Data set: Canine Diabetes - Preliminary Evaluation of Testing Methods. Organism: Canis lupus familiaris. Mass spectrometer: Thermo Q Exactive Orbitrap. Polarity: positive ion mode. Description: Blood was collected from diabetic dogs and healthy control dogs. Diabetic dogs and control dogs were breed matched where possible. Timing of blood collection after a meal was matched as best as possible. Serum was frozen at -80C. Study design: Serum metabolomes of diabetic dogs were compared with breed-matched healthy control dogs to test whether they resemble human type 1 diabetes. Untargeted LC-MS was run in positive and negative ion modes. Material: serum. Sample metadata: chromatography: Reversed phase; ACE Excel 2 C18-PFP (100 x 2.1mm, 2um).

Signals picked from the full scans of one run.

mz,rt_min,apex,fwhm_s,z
102.034,0.07,5.3e7,1,1
110.521,0.07,3.6e7,1,-
109.023,0.07,2.3e7,1,-
141.958,0.07,1.5e7,1,1
81.520,0.07,1.2e7,1,-
97.514,0.07,1.1e7,1,-
99.014,0.07,1.0e7,1,-
154.990,0.07,9.0e6,1,1
167.012,0.07,5.8e6,4,-
113.963,0.07,5.4e6,1,-
88.509,0.07,5.2e6,1,-
102.535,0.07,4.8e6,1,-
90.009,0.07,4.6e6,1,-
122.547,0.07,4.0e6,1,-
180.989,0.07,3.6e6,1,-
224.011,0.07,1.8e6,1,-
138.995,0.07,1.7e6,1,-
117.028,0.07,1.7e6,1,-
328.914,0.07,1.5e6,1,-
171.992,0.08,2.9e6,2,1
199.987,0.08,1.4e6,2,-
158.961,0.08,2.7e6,8,-
115.075,0.15,4.7e6,14,-
101.060,0.15,3.5e6,13,-
129.091,0.15,2.4e6,17,-
74.060,0.17,1.9e6,19,1
159.969,0.56,4.3e6,26,-
141.958,0.57,6.7e6,27,-
120.023,0.58,3.0e6,5,1
148.018,0.58,1.5e6,5,-
158.003,0.59,3.7e6,5,-
130.008,0.60,2.3e6,5,-
88.023,0.60,4.5e6,9,-
82.537,0.60,2.2e6,3,-
110.009,0.60,2.0e6,3,-
91.027,0.60,1.6e6,3,-
90.526,0.60,2.2e7,3,1
99.531,0.60,1.0e7,6,-
79.018,0.60,6.1e6,4,-
143.997,0.60,6.0e6,3,1
128.019,0.60,5.2e6,3,1
151.035,0.60,2.2e6,3,1
70.013,0.60,2.0e6,3,-
149.953,0.60,2.0e6,3,1
125.986,0.61,9.5e6,3,1
102.970,0.61,2.5e6,4,-
84.960,0.61,2.0e6,3,-
146.165,0.61,3.0e6,5,1
147.112,0.62,5.4e6,2,1
140.068,0.62,3.0e6,2,1
152.947,0.62,2.1e6,1,-
220.934,0.62,2.5e6,1,1
288.921,0.62,2.2e6,2,1
82.026,0.65,8.4e6,5,1
566.887,0.65,6.5e6,2,1
634.874,0.65,5.3e6,2,1
702.862,0.65,5.3e6,2,1
770.849,0.65,3.7e6,2,1
838.837,0.65,3.2e6,2,1
906.824,0.65,1.8e6,2,1
378.899,0.65,1.6e6,2,1
668.868,0.65,1.6e6,2,1
226.951,0.65,1.4e8,2,1
158.964,0.65,6.6e7,3,-
362.925,0.65,2.3e7,2,1
294.938,0.65,2.0e7,2,1
430.912,0.65,1.6e7,2,1
498.900,0.65,7.9e6,2,1
242.925,0.65,7.8e6,2,1
174.938,0.65,1.8e6,2,-
310.912,0.65,1.6e6,2,1
90.977,0.66,8.0e7,3,1
106.950,0.66,1.9e6,4,-
488.871,0.66,3.1e6,1,1
556.858,0.66,2.2e6,1,-
624.846,0.66,2.2e6,1,-
692.833,0.66,1.7e6,1,-
352.896,0.66,9.3e6,1,1
420.884,0.66,5.9e6,1,1
478.843,0.66,2.3e6,1,-
546.830,0.66,1.7e6,1,-
216.922,0.67,5.7e7,2,1
284.909,0.67,7.3e6,1,1
410.855,0.67,3.7e6,1,1
342.868,0.67,5.4e6,2,1
191.076,0.67,4.1e6,2,1
468.814,0.67,1.6e6,2,1
274.880,0.67,7.4e6,2,1
400.826,0.67,3.2e6,2,1
460.782,0.67,1.8e6,2,-
148.935,0.68,9.0e6,2,1
332.839,0.68,4.2e6,2,1
392.794,0.68,3.5e6,2,-
210.887,0.68,2.2e6,2,-
458.785,0.68,1.5e6,2,-
80.948,0.68,4.0e7,2,-
206.893,0.68,2.2e7,2,1
82.945,0.68,1.4e7,2,-
138.906,0.68,1.1e7,2,-
264.852,0.68,8.0e6,2,1
140.903,0.68,7.6e6,2,-
324.807,0.68,3.4e6,2,-
390.797,0.68,2.7e6,2,-
322.810,0.68,2.6e6,2,-
268.846,0.68,2.4e6,2,-
382.765,0.68,2.1e6,2,-
450.753,0.68,1.9e6,2,-
394.791,0.68,1.7e6,2,-
326.804,0.68,1.7e6,2,-
232.896,0.69,5.5e6,2,-
222.867,0.69,3.4e6,2,-
224.864,0.69,2.4e6,2,-
234.893,0.69,2.1e6,2,-
216.014,0.69,1.6e6,1,-
219.082,0.69,1.9e7,1,1
200.040,0.69,6.7e6,1,1
96.922,0.69,6.0e6,2,-
235.056,0.69,3.7e6,1,1
98.919,0.69,1.9e6,2,-
120.003,0.69,1.5e6,2,-
112.896,0.69,1.5e6,2,-
287.069,0.69,1.4e6,1,-
197.101,0.69,2.5e7,1,1
213.074,0.69,3.4e6,1,-
202.068,0.69,2.7e6,1,-
134.019,0.69,1.8e6,1,-
150.013,0.69,1.4e6,2,-
225.034,0.70,2.8e6,1,-
156.076,0.70,7.7e7,1,1
219.026,0.70,4.9e7,1,1
256.820,0.70,1.0e7,1,-
196.865,0.70,7.7e6,2,-
254.823,0.70,7.3e6,1,-
198.862,0.70,6.5e6,2,-
110.071,0.70,4.8e6,1,-
258.817,0.70,4.4e6,1,-
187.119,0.70,3.6e6,1,-
314.778,0.70,2.8e6,1,-
372.737,0.70,2.5e6,1,-
374.734,0.70,2.2e6,1,-
200.859,0.70,2.0e6,2,-
147.112,0.70,1.9e6,1,-
312.781,0.70,1.7e6,1,-
126.102,0.70,1.7e6,1,-
430.695,0.70,1.7e6,1,-
316.775,0.70,1.7e6,1,-
370.740,0.70,1.5e6,1,-
272.794,0.70,1.5e6,1,-
432.693,0.70,1.5e6,1,-
175.119,0.70,9.1e7,1,1
178.058,0.70,1.8e7,1,1
318.969,0.70,7.2e6,1,1
155.042,0.70,3.4e6,1,-
161.128,0.70,3.1e6,1,-
378.924,0.70,3.1e6,1,-
194.032,0.70,3.1e6,1,-
376.927,0.70,3.0e6,1,-
142.047,0.70,2.5e6,1,-
106.050,0.70,2.5e6,2,-
164.029,0.70,1.9e6,1,-
494.841,0.70,1.4e6,1,-
261.010,0.71,1.0e7,1,1
148.004,0.71,7.4e6,2,-
191.040,0.71,6.5e6,1,-
133.061,0.71,2.4e6,1,-
203.052,0.71,8.1e8,2,1
189.159,0.71,2.7e7,2,1
192.074,0.71,2.4e7,1,1
126.022,0.71,1.3e7,1,-
185.032,0.71,7.6e6,2,1
383.115,0.72,3.5e7,2,1
83.060,0.72,2.0e6,3,1
205.067,0.72,1.8e6,2,-
249.095,0.72,1.5e7,1,1
342.138,0.72,1.7e6,2,-
169.058,0.72,1.9e8,2,1
170.092,0.72,9.3e7,2,1
151.047,0.72,1.0e7,2,1
152.031,0.72,9.1e6,2,1
114.060,0.72,8.7e6,1,-
124.087,0.72,2.0e6,2,-
290.075,0.72,1.5e6,2,-
90.055,0.73,2.9e7,2,1
270.117,0.73,6.1e6,2,1
180.086,0.73,3.9e6,5,1
147.076,0.73,3.1e8,2,1
120.065,0.73,7.4e7,2,1
130.050,0.73,6.9e7,2,1
227.113,0.73,4.8e7,1,1
145.049,0.73,2.1e7,2,1
127.039,0.73,1.7e7,2,1
325.112,0.73,1.7e7,2,1
85.028,0.73,1.4e7,2,1
198.097,0.73,1.2e7,5,1
97.028,0.73,9.8e6,2,1
102.055,0.73,5.1e6,3,1
109.028,0.73,2.6e6,2,1
74.060,0.73,2.3e6,3,-
84.044,0.73,2.2e6,2,1
148.073,0.73,2.1e6,2,-
163.060,0.73,8.9e6,2,1
144.065,0.73,7.4e6,2,1
117.054,0.73,4.4e6,2,1
224.112,0.73,2.9e6,3,1
99.044,0.73,1.7e6,2,-
174.019,0.73,1.7e6,2,-
101.071,0.73,1.5e6,2,-
132.065,0.73,2.1e7,2,1
391.101,0.73,7.1e6,2,1
390.104,0.74,1.9e6,2,-
154.047,0.74,1.5e6,3,-
241.102,0.74,7.5e6,2,1
280.091,0.75,2.2e7,2,1
223.092,0.75,8.1e6,2,1
258.109,0.75,2.8e7,2,1
241.129,0.75,2.0e7,2,1
245.074,0.75,2.0e6,2,1
134.081,0.75,1.4e6,2,-
148.042,0.75,1.2e7,2,1
121.072,0.76,1.0e8,2,1
188.035,0.76,5.5e7,1,1
198.123,0.76,2.7e7,2,1
148.060,0.76,8.7e6,2,1
189.134,0.76,7.2e6,2,1
122.069,0.76,1.6e6,2,-
120.077,0.76,7.4e6,3,-
204.009,0.76,2.5e6,2,1
150.112,0.76,1.5e6,1,-
166.053,0.76,7.8e7,3,1
198.085,0.76,2.5e7,2,1
353.080,0.76,1.5e6,1,1
214.058,0.77,1.4e6,2,1
140.068,0.77,2.0e7,1,1
306.212,0.77,1.4e6,1,1
118.061,0.78,2.3e6,2,-
176.102,0.78,5.5e7,3,1
257.146,0.78,1.7e7,1,1
159.076,0.78,1.1e7,2,1
93.055,0.78,2.4e6,2,1
235.164,0.79,4.0e7,3,-
115.036,0.79,1.7e6,1,-
100.050,0.79,3.9e6,2,1
119.083,0.80,2.3e6,2,-
118.086,0.80,7.6e8,2,1
159.051,0.80,4.1e7,2,1
181.033,0.80,1.2e7,2,1
116.046,0.80,6.8e6,2,1
236.168,0.80,4.3e6,3,1
134.081,0.80,3.1e6,4,1
128.521,0.80,1.9e6,2,-
104.071,0.81,7.5e7,2,1
221.185,0.81,4.1e7,3,1
104.107,0.82,7.3e7,2,1
187.057,0.82,4.1e6,2,1
129.054,0.82,3.3e6,3,-
115.087,0.82,1.9e6,2,-
182.048,0.83,5.8e6,2,1
131.533,0.83,1.5e6,2,-
191.150,0.84,3.5e6,1,-
117.068,0.84,3.2e6,2,-
116.070,0.84,1.0e9,2,1
138.052,0.84,1.5e7,2,1
70.065,0.84,1.5e7,2,1
130.061,0.84,6.0e6,2,1
231.133,0.84,3.9e6,2,1
132.101,0.85,4.6e6,1,1
112.050,0.85,3.1e6,2,-
171.051,0.85,4.4e6,2,1
79.018,0.85,1.8e6,3,-
147.065,0.86,1.5e6,7,-
129.066,0.87,2.7e7,2,1
217.154,0.87,1.5e6,2,1
249.155,0.87,2.6e6,1,1
254.149,0.87,1.4e6,1,1
137.071,0.88,2.2e7,2,1
148.096,0.88,4.3e6,2,1
125.986,0.88,3.7e6,25,-
193.154,0.88,1.7e6,1,1
119.016,0.89,4.1e6,2,1
154.058,0.89,2.0e6,2,-
132.076,0.89,3.2e8,2,1
151.144,0.89,2.0e7,2,1
76.076,0.89,1.3e7,2,1
135.095,0.89,9.1e6,2,1
133.074,0.89,3.3e6,2,-
136.042,0.89,1.8e6,2,-
162.076,0.89,2.4e6,2,1
152.037,0.89,1.9e6,2,-
79.018,0.90,2.5e6,4,-
276.118,0.90,2.1e6,2,-
189.134,0.90,7.7e6,1,1
114.066,0.91,6.8e8,2,1
227.124,0.91,4.7e7,2,1
115.063,0.91,8.2e6,2,-
136.048,0.91,7.2e6,2,1
249.106,0.91,4.0e6,2,1
190.118,0.92,4.6e6,3,1
138.055,0.92,1.3e7,2,1
143.997,0.93,2.7e6,14,1
162.112,0.93,1.8e8,2,1
157.061,0.95,1.9e6,2,1
175.107,0.96,1.9e7,2,1
143.081,0.98,2.7e6,2,1
132.102,0.98,2.3e6,2,1
148.096,0.98,4.2e6,3,1
103.039,0.99,1.8e6,3,1
203.150,0.99,1.0e7,2,1
120.065,1.00,9.8e6,2,1
144.102,1.01,2.5e7,2,1
175.107,1.02,1.1e7,2,1
159.969,1.02,3.0e6,23,1
225.123,1.02,5.0e6,2,1
99.531,1.02,4.4e6,14,-
88.023,1.02,2.1e6,11,-
229.129,1.03,3.0e6,2,1
128.070,1.04,1.6e6,2,1
143.081,1.05,2.4e6,3,1
148.060,1.07,1.7e6,2,1
141.066,1.07,1.4e7,2,1
198.087,1.07,2.1e6,2,1
79.018,1.08,2.6e6,10,-
176.128,1.08,2.8e6,2,1
181.052,1.08,2.3e6,2,1
203.034,1.09,2.3e6,2,1
298.131,1.09,1.6e6,2,1
118.086,1.11,1.0e9,2,1
72.081,1.11,6.7e7,2,1
140.068,1.11,8.8e6,2,1
203.052,1.11,1.6e6,3,1
119.083,1.11,3.3e6,2,-
217.118,1.13,1.9e6,2,1
132.065,1.14,3.9e6,2,1
160.096,1.14,3.6e6,2,1
141.958,1.14,5.2e6,25,-
90.526,1.14,7.9e6,21,-
79.018,1.14,2.7e6,6,-
129.102,1.14,1.5e6,2,1
171.076,1.15,6.8e6,2,1
140.070,1.16,1.3e7,2,1
173.042,1.17,1.6e6,2,1
146.081,1.18,1.6e6,2,1
174.991,1.18,4.1e6,4,1
119.018,1.19,5.4e6,3,1
103.520,1.19,4.5e6,3,1
130.526,1.19,3.3e6,3,-
118.050,1.19,1.6e6,2,1
148.097,1.19,4.3e7,2,1
115.028,1.19,8.9e6,3,1
128.023,1.19,2.6e6,3,1
205.028,1.19,1.7e6,3,1
193.002,1.19,1.7e6,3,1
106.023,1.19,2.1e6,3,-
130.086,1.20,1.8e7,2,1
327.115,1.20,1.9e6,2,1
135.003,1.20,1.5e6,4,1
233.981,1.20,1.5e6,3,1
305.133,1.20,7.7e6,2,-
133.061,1.20,7.3e6,2,1
306.140,1.20,2.8e6,2,-
155.042,1.20,2.0e6,2,1
115.050,1.20,2.6e6,2,1
280.138,1.21,7.6e6,2,1
219.097,1.21,2.5e6,2,1
146.117,1.21,3.5e7,2,1
141.066,1.22,7.5e6,2,1
130.012,1.22,2.0e6,1,1
141.519,1.22,1.6e6,1,-
132.514,1.23,2.0e6,1,-
121.006,1.23,1.6e6,1,-
157.097,1.23,5.4e6,2,1
159.005,1.23,1.7e6,1,-
180.068,1.24,3.6e6,2,1
117.017,1.24,1.3e7,6,-
105.509,1.24,8.4e6,6,-
114.514,1.24,2.2e6,5,-
126.022,1.24,1.6e6,5,-
189.123,1.25,6.2e6,3,1
96.504,1.25,2.6e6,5,-
132.000,1.25,1.3e7,3,1
98.512,1.25,7.7e6,3,-
122.995,1.25,6.0e6,3,1
143.508,1.26,1.7e7,3,-
169.999,1.26,4.3e6,3,-
113.989,1.26,2.3e6,3,-
113.964,1.26,1.9e6,4,-
144.506,1.26,1.6e6,3,-
160.994,1.26,1.7e7,3,-
134.503,1.26,8.9e6,3,1
116.998,1.26,2.6e6,2,1
161.991,1.26,2.1e6,3,-
211.068,1.26,1.8e6,2,1
95.016,1.26,7.3e7,3,1
189.087,1.26,5.6e6,2,1
108.012,1.26,2.9e6,5,-
96.019,1.26,1.6e6,4,-
136.043,1.26,1.5e6,3,1
219.133,1.28,2.5e6,3,1
102.055,1.29,3.9e6,2,1
110.060,1.29,1.9e6,3,1
180.068,1.30,3.5e6,2,1
